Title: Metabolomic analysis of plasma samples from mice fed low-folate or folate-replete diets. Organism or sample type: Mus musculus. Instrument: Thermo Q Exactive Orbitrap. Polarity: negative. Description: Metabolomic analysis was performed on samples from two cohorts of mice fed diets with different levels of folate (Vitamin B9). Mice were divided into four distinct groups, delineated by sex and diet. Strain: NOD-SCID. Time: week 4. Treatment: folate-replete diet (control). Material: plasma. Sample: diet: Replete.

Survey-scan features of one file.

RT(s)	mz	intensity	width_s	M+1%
547	214.997	8.6e4	16	-
547	278.982	8.0e4	22	-
547	569.153	7.3e4	9	-
547	303.922	6.9e4	9	-
547	222.805	5.8e4	15	-
547	544.157	4.8e4	9	-
547	186.114	4.4e4	8	-
547	256.989	4.0e4	10	-
548	118.981	2.1e5	9	-
548	153.017	1.5e5	15	-
548	216.810	1.0e5	13	-
548	257.820	9.9e4	7	-
548	339.898	7.2e4	7	-
548	236.053	6.6e4	7	-
548	169.834	6.0e4	5	-
548	306.088	4.8e4	10	-
548	757.206	4.7e4	5	-
548	100.041	4.4e4	21	-
548	299.099	4.2e4	12	-
550	127.051	2.9e5	3	-
550	125.025	2.1e5	16	-
550	149.046	2.0e5	17	-
550	141.005	9.5e4	10	-
550	218.807	8.8e4	16	-
550	215.013	7.1e4	9	-
550	215.812	6.4e4	9	-
550	490.978	6.0e4	10	-
550	219.809	6.0e4	12	-
550	285.027	5.0e4	22	-
550	127.021	4.9e4	14	-
550	154.088	4.8e4	24	-
550	300.113	4.0e4	16	-
551	83.014	2.3e5	10	-
551	96.978	1.8e5	136	-
551	205.053	1.8e5	30	-
551	214.949	1.8e5	24	-
551	97.030	1.3e5	15	-
551	148.991	1.0e5	16	-
551	307.085	9.9e4	10	-
551	401.077	9.8e4	9	-
551	255.823	8.3e4	7	-
551	116.929	6.1e4	21	-
551	175.829	5.9e4	12	-
551	187.042	5.2e4	9	-
551	285.035	4.6e4	5	-
552	302.136	4.6e5	12	15
552	139.985	1.9e5	17	-
552	73.030	1.6e5	32	-
552	239.023	1.5e5	17	-
552	269.088	7.2e4	12	-
552	553.163	6.4e4	20	-
552	204.056	6.0e4	21	-
552	294.010	5.8e4	13	-
552	201.038	5.6e4	9	-
552	235.031	4.8e4	8	-
552	152.036	4.8e4	70	-
552	257.034	4.7e4	17	-
552	158.127	3.9e4	14	-
552	247.063	3.9e4	16	-
552	85.010	3.6e4	8	-
553	227.794	1.2e5	70	-
553	284.034	8.3e4	13	-
553	220.147	7.4e4	126	-
553	72.017	7.3e4	18	-
553	213.050	7.0e4	9	-
553	265.148	6.7e4	31	-
553	253.218	5.2e4	20	-
554	554.160	3.6e5	22	-
554	444.087	2.8e5	28	-
554	239.065	2.8e5	9	-
554	139.007	2.4e5	29	-
554	322.114	1.9e5	9	-
554	280.926	1.5e5	7	-
554	187.109	1.5e5	12	-
554	471.080	1.2e5	15	-
554	314.100	1.2e5	9	-
554	331.125	1.1e5	10	-
554	282.924	9.2e4	7	-
554	265.020	8.0e4	20	-
554	633.136	6.9e4	16	-
554	334.106	6.1e4	7	-
554	329.097	4.5e4	8	-
554	120.996	3.8e4	12	-
555	203.021	3.4e5	9	-
555	535.157	3.3e5	7	19
555	108.013	1.8e5	8	-
555	385.093	1.7e5	8	-
555	403.103	1.7e5	9	-
555	549.057	1.2e5	9	-
555	227.065	1.2e5	10	-
555	183.018	9.5e4	16	-
555	534.160	9.2e4	9	-
555	261.055	9.0e4	9	-
555	278.929	8.7e4	10	-
555	393.102	8.0e4	13	-
555	227.053	7.9e4	9	-
555	523.060	6.8e4	7	-
555	242.052	5.8e4	16	-
555	548.060	5.2e4	12	-
555	369.089	4.7e4	6	-
555	391.019	4.4e4	8	-
555	183.103	3.4e4	14	-
557	360.012	4.0e5	10	-
557	459.170	3.6e5	8	29
557	367.082	3.1e5	34	-
557	356.150	3.0e5	12	15
557	187.073	2.3e5	9	-
557	333.112	1.9e5	8	-
557	238.987	1.6e5	12	-
557	205.018	1.6e5	7	-
557	288.076	1.5e5	8	-
557	98.025	1.0e5	17	-
557	159.078	9.2e4	6	-
557	493.164	8.8e4	8	-
557	322.084	8.5e4	12	-
557	332.115	8.2e4	7	-
557	703.212	7.4e4	5	-
557	231.099	7.0e4	24	-
557	475.166	6.0e4	5	-
557	261.150	4.5e4	34	-
557	529.059	4.3e4	8	-
557	315.101	4.3e4	8	-
557	221.183	4.2e4	7	-
557	82.030	3.8e4	14	-
557	113.061	3.4e4	51	-
557	427.127	3.4e4	7	-
557	112.988	3.3e4	10	-
558	481.165	2.8e5	9	26
558	495.164	2.5e5	7	-
558	300.121	1.3e5	16	-
558	140.072	1.2e5	60	-
558	276.064	1.1e5	8	-
558	627.224	9.7e4	6	-
558	79.957	8.9e4	8	-
558	227.104	8.7e4	10	-
558	494.167	7.6e4	8	-
558	475.148	6.4e4	7	-
558	187.062	6.2e4	47	-
558	306.101	4.3e4	9	-
558	180.088	4.3e4	7	-
558	124.041	4.0e4	60	-
559	181.029	4.4e5	13	-
559	109.041	3.7e5	12	-
559	202.073	2.8e5	10	-
559	458.126	2.1e5	8	-
559	329.088	1.8e5	9	-
559	188.104	1.5e5	10	-
559	438.985	1.1e5	14	-
559	465.305	8.2e4	28	-
559	281.028	7.4e4	9	-
559	497.139	5.5e4	6	-
559	329.079	5.4e4	8	-
559	436.114	5.1e4	7	-
559	457.130	5.0e4	6	-
559	97.041	4.1e4	14	-
560	319.028	4.5e5	9	14
560	174.017	2.7e5	16	-
560	460.110	2.3e5	7	16
560	125.036	2.2e5	12	-
560	487.179	1.7e5	10	-
560	308.033	1.2e5	8	-
560	297.048	1.1e5	65	-
560	203.057	8.7e4	13	-
560	503.147	8.6e4	9	-
560	101.072	8.5e4	10	-
560	606.167	7.4e4	7	-
560	514.102	7.0e4	13	-
560	181.966	6.1e4	7	-
560	364.038	6.1e4	8	-
560	229.072	5.5e4	26	-
560	508.004	4.9e4	6	-
560	227.093	4.2e4	47	-
560	95.976	4.2e4	6	-
560	378.086	4.0e4	9	-
560	210.983	3.5e4	8	-
561	321.081	4.4e5	16	-
561	382.049	3.6e5	13	16
561	124.002	3.2e5	6	-
561	432.130	3.1e5	7	-
561	127.898	3.0e5	74	-
561	142.999	3.0e5	15	-
561	286.061	2.7e5	15	12
561	173.009	2.4e5	15	-
561	145.107	1.9e5	12	-
561	438.116	1.5e5	8	35
561	291.132	9.9e4	9	-
561	319.079	9.6e4	9	-
561	166.018	8.2e4	12	-
561	168.016	7.0e4	14	-
561	111.020	4.1e4	53	-
562	335.096	3.9e5	24	19
562	439.056	1.8e5	9	-
562	145.098	1.0e5	12	-
562	492.120	9.4e4	12	-
562	127.007	7.3e4	12	-
562	74.991	6.9e4	122	-
562	123.997	5.4e4	13	-
562	313.101	5.0e4	13	-
562	564.059	4.9e4	13	-
562	454.094	4.8e4	6	-
562	201.020	4.7e4	12	-
562	185.042	4.5e4	8	-
562	363.075	3.6e4	6	-
563	124.011	3.1e5	15	-
563	259.013	1.6e5	16	-
563	870.593	1.5e5	233	-
563	417.061	1.2e5	10	29
563	239.141	1.1e5	88	-
563	270.077	9.6e4	8	-
563	434.125	9.4e4	9	-
563	607.108	8.5e4	7	-
563	314.041	7.3e4	19	-
563	668.031	6.0e4	7	-
563	585.112	5.3e4	5	-
563	299.098	4.8e4	21	-
563	468.131	4.7e4	7	-
563	170.119	4.7e4	17	-
563	111.045	3.8e4	8	-
563	183.103	3.8e4	54	-
565	486.023	2.0e5	13	25
565	87.045	1.9e5	20	-
565	482.092	7.9e4	16	-
565	397.007	7.2e4	17	-
565	485.026	5.8e4	13	-
565	433.039	5.1e4	7	-
565	586.053	4.3e4	6	-
566	316.035	7.8e4	14	-
566	398.004	7.0e4	14	-
566	292.046	5.0e4	8	-
566	137.105	4.0e4	75	-
566	377.003	3.6e4	12	-
567	377.086	1.6e5	22	-
567	543.018	1.4e5	13	-
567	564.999	9.1e4	13	-
567	408.045	7.4e4	13	-
567	259.057	6.6e4	8	-
567	537.007	6.0e4	8	-
567	379.083	5.1e4	20	-
567	773.062	4.3e4	6	-
567	626.065	3.6e4	5	-
568	304.071	4.2e5	17	11
568	499.052	3.7e5	9	15
568	396.007	2.7e5	12	-
568	273.000	2.1e5	17	-
568	624.069	1.5e5	8	-
568	771.068	1.2e5	8	-
568	218.067	1.1e5	14	-
568	749.087	9.9e4	9	-
568	336.142	9.5e4	9	-
568	396.020	7.9e4	9	-
568	793.048	7.5e4	10	-
568	257.078	6.9e4	13	-
568	236.078	5.3e4	29	-
568	585.126	5.0e4	9	-
568	918.062	4.8e4	7	-
568	374.037	4.6e4	10	-
568	180.067	3.9e4	11	-
569	113.036	3.9e5	14	-
569	521.034	3.1e5	10	12
569	286.978	1.9e5	17	-
569	311.110	1.4e5	15	-
569	461.157	1.3e5	10	-
569	646.051	9.7e4	12	-
569	479.924	8.8e4	15	-
569	361.093	6.3e4	12	-
569	357.940	6.1e4	19	-
569	896.082	5.6e4	7	-
569	433.975	5.2e4	13	-
569	273.008	5.1e4	20	-
569	95.025	4.6e4	19	-
569	409.099	4.5e4	19	-
569	543.000	4.1e4	12	-
570	125.005	2.6e5	15	-
570	418.001	2.4e5	15	-
570	124.015	8.1e4	12	-
570	468.119	6.2e4	14	-
570	135.045	4.4e4	91	-
570	122.025	4.3e4	26	-
572	124.045	1.5e5	16	-
572	391.104	1.3e5	11	-
572	267.073	1.2e5	14	-
572	419.958	7.6e4	12	-
572	305.012	7.5e4	13	-
572	123.991	7.4e4	17	-
572	411.984	6.0e4	13	-
572	425.040	4.3e4	11	-
572	241.218	3.8e4	12	-
573	278.043	2.4e5	13	-
573	266.088	2.0e5	13	13
573	819.564	1.9e5	237	-
573	115.004	1.0e5	19	-
573	293.082	8.7e4	11	-
573	243.018	8.3e4	12	-
573	189.077	4.7e4	49	-
573	120.070	4.1e4	65	-
573	270.096	4.1e4	7	-
573	480.924	4.0e4	8	-
573	289.003	3.5e4	12	-
574	173.046	1.6e5	40	-
574	164.000	1.4e5	18	-
574	401.947	1.3e5	13	18
574	153.028	6.2e4	15	-
574	310.997	4.6e4	12	-
574	418.114	3.4e4	7	-
575	225.796	4.3e5	80	-
575	212.835	3.9e5	119	-
575	174.829	2.1e5	11	-
575	453.928	1.1e5	13	-
575	202.120	1.1e5	18	-
575	298.973	8.3e4	15	-
575	299.970	6.3e4	19	-
575	300.026	3.8e4	12	-
576	145.051	1.6e5	13	-
576	216.811	8.6e4	14	-
576	314.729	5.8e4	26	-
576	206.011	5.6e4	19	-
576	218.011	4.6e4	22	-
576	219.809	4.5e4	14	-
576	217.808	4.4e4	12	-
576	342.135	3.7e4	6	-
578	222.044	1.2e5	12	-
578	218.811	1.1e5	13	-
578	220.808	1.1e5	13	-
578	301.059	7.0e4	13	-
578	313.052	6.7e4	11	-
578	176.827	6.3e4	12	-
578	214.811	6.2e4	13	-
578	222.805	3.5e4	20	-
579	265.020	6.2e4	13	-
579	170.046	5.5e4	16	-
579	293.099	5.4e4	11	-
579	217.812	3.9e4	9	-
580	225.100	1.7e5	11	-
580	99.045	8.1e4	19	-
580	176.044	6.3e4	17	-
580	218.807	6.3e4	13	-
580	215.812	6.2e4	13	-
580	162.960	4.7e4	11	-
580	313.114	4.7e4	9	-
580	298.990	3.7e4	11	-
580	287.912	3.5e4	17	-
581	324.094	1.5e5	12	-
581	166.030	7.9e4	11	-
581	209.935	6.6e4	22	-
581	243.147	4.3e4	19	-
581	207.037	4.3e4	14	-
581	220.937	3.6e4	7	-
582	144.067	7.7e4	14	-
582	268.902	4.8e4	17	-
582	298.914	3.9e4	18	-
582	127.077	3.8e4	81	-
582	206.047	3.7e4	20	-
583	210.932	2.3e5	22	-
583	239.066	1.4e5	9	-
583	199.073	1.1e5	12	-
583	86.025	8.0e4	12	-
583	261.073	6.7e4	13	-
583	161.057	6.3e4	13	-
583	258.071	4.7e4	11	-
583	239.900	4.4e4	13	-
583	255.039	3.7e4	11	-
583	243.063	3.7e4	13	-
583	200.057	3.4e4	13	-
585	272.087	1.8e5	8	-
585	204.052	1.1e5	11	-
585	337.079	6.6e4	21	-
585	193.036	6.3e4	29	-
585	184.008	4.5e4	7	-
585	237.903	4.3e4	8	-
585	238.128	4.1e4	26	-
585	364.890	3.8e4	18	-
586	286.912	2.4e5	20	-
586	251.032	2.2e5	9	-
586	288.909	1.1e5	20	-
586	329.031	8.1e4	11	-
586	312.732	7.0e4	45	-
586	104.032	6.8e4	7	-
586	231.982	5.4e4	8	-
586	281.087	5.0e4	9	-
586	310.734	4.5e4	49	-
586	184.062	4.5e4	56	-
586	159.067	4.0e4	33	-
586	232.047	3.8e4	20	-
586	116.960	3.5e4	17	-
586	170.083	3.4e4	77	-
586	275.024	3.4e4	5	-
587	355.979	2.4e5	11	14
587	235.067	1.6e5	8	-
587	144.028	1.2e5	12	-
587	279.000	1.1e5	11	26
587	337.968	9.7e4	11	-
587	231.048	9.5e4	8	-
587	234.922	9.0e4	13	-
587	79.957	8.2e4	13	-
587	145.992	7.4e4	9	-
587	72.009	7.2e4	9	-
587	253.042	7.0e4	7	-
587	307.115	5.2e4	16	-
587	208.009	5.1e4	11	-
587	315.124	4.9e4	7	-
